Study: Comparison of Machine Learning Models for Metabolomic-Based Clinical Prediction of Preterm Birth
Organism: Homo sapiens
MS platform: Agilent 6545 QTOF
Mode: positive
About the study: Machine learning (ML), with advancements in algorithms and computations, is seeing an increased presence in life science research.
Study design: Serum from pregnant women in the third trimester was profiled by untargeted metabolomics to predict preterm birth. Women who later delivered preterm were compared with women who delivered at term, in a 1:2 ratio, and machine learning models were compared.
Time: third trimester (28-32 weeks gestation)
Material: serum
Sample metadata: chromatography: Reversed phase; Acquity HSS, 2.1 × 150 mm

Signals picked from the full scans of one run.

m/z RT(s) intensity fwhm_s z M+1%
325.125 214 6.3e2 3 - -
693.366 214 6.3e2 6 - -
150.044 214 3.2e3 3 - -
131.036 214 2.6e3 4 - -
261.064 214 2.5e3 4 - -
299.080 214 1.8e3 3 - -
96.521 214 1.3e3 4 - -
210.044 214 1.3e3 4 - -
97.991 214 7.7e2 4 - -
215.023 214 7.0e2 5 - -
575.303 214 7.0e2 5 - -
479.122 214 5.9e2 2 - -
195.149 214 5.8e2 3 - -
591.298 214 5.7e2 4 - -
297.180 214 5.5e2 9 - -
187.096 215 2.5e3 4 - -
448.240 215 1.9e3 6 1 25
617.314 215 1.6e3 12 - -
291.132 215 8.1e2 6 - -
209.128 215 2.3e3 4 1 12
126.091 215 2.0e3 3 - -
582.298 215 1.2e3 3 1 31
103.590 215 1.1e3 3 - -
128.107 215 8.3e2 3 - -
56.049 215 5.3e2 3 - -
285.120 215 5.3e2 2 - -
545.293 215 3.4e3 6 1 25
335.157 215 7.4e2 8 - -
148.112 215 5.3e2 3 - -
245.099 216 2.4e3 7 - -
184.169 216 2.3e3 3 1 12
410.227 216 2.3e3 6 1 21
433.213 216 1.2e3 6 - -
200.128 216 5.4e2 4 - -
211.057 216 1.1e3 4 - -
419.232 216 7.4e2 8 - -
132.102 216 2.9e3 4 - -
543.282 216 2.1e3 6 1 25
199.058 216 1.5e3 7 - -
168.100 216 1.3e3 5 - -
243.120 216 1.1e3 4 - -
182.082 216 1.1e3 5 - -
158.118 217 2.1e3 4 - -
225.073 217 2.0e3 4 - -
216.055 217 6.7e2 4 - -
221.078 217 1.9e3 7 - -
180.100 217 1.6e3 4 - -
259.151 217 1.2e3 3 - -
197.086 217 9.1e2 2 - -
194.079 217 6.3e2 8 - -
175.084 217 6.2e2 3 - -
275.136 218 1.8e3 8 1 18
515.283 218 1.1e3 3 1 28
106.041 218 5.6e2 7 - -
374.204 218 8.4e2 3 - -
189.123 218 1.7e3 3 - -
244.154 218 9.5e2 4 - -
316.211 218 8.7e2 3 - -
215.089 219 2.9e3 3 - -
437.224 219 1.3e3 2 - -
556.308 219 7.0e2 4 - -
198.083 220 3.6e3 3 2 17
227.175 220 3.3e3 3 1 12
249.157 220 2.7e3 3 1 14
97.036 220 2.3e3 4 - -
198.044 220 1.7e3 4 - -
357.211 220 8.9e2 3 - -
414.217 220 5.6e2 6 - -
96.081 220 5.3e2 4 - -
117.549 220 1.1e3 3 - -
441.163 220 8.1e2 4 - -
234.110 221 3.7e3 3 1 12
171.099 221 1.3e3 4 - -
172.097 221 1.0e3 3 - -
158.096 221 9.5e2 4 - -
207.063 221 8.9e2 12 - -
413.215 222 2.3e3 7 - -
272.185 222 1.0e3 4 - -
184.097 222 7.2e2 4 - -
344.157 222 1.7e3 3 1 23
531.314 222 1.4e3 3 1 26
265.190 222 6.3e2 3 - -
265.115 222 5.5e2 5 - -
283.174 223 1.1e3 4 - -
195.099 223 3.1e3 4 1 11
217.098 223 2.0e3 4 - -
300.202 223 1.4e3 3 - -
238.105 223 1.2e3 4 - -
130.030 223 9.8e2 5 - -
611.229 223 5.8e2 3 - -
287.160 223 1.7e3 5 - -
81.018 223 1.4e3 3 - -
112.075 223 6.8e2 4 - -
127.041 223 5.5e2 4 - -
102.091 224 2.1e3 7 - -
142.054 224 7.6e2 3 - -
297.094 224 6.0e2 3 - -
225.044 224 2.8e3 3 - -
163.073 224 2.4e3 4 - -
335.157 224 2.2e3 3 1 16
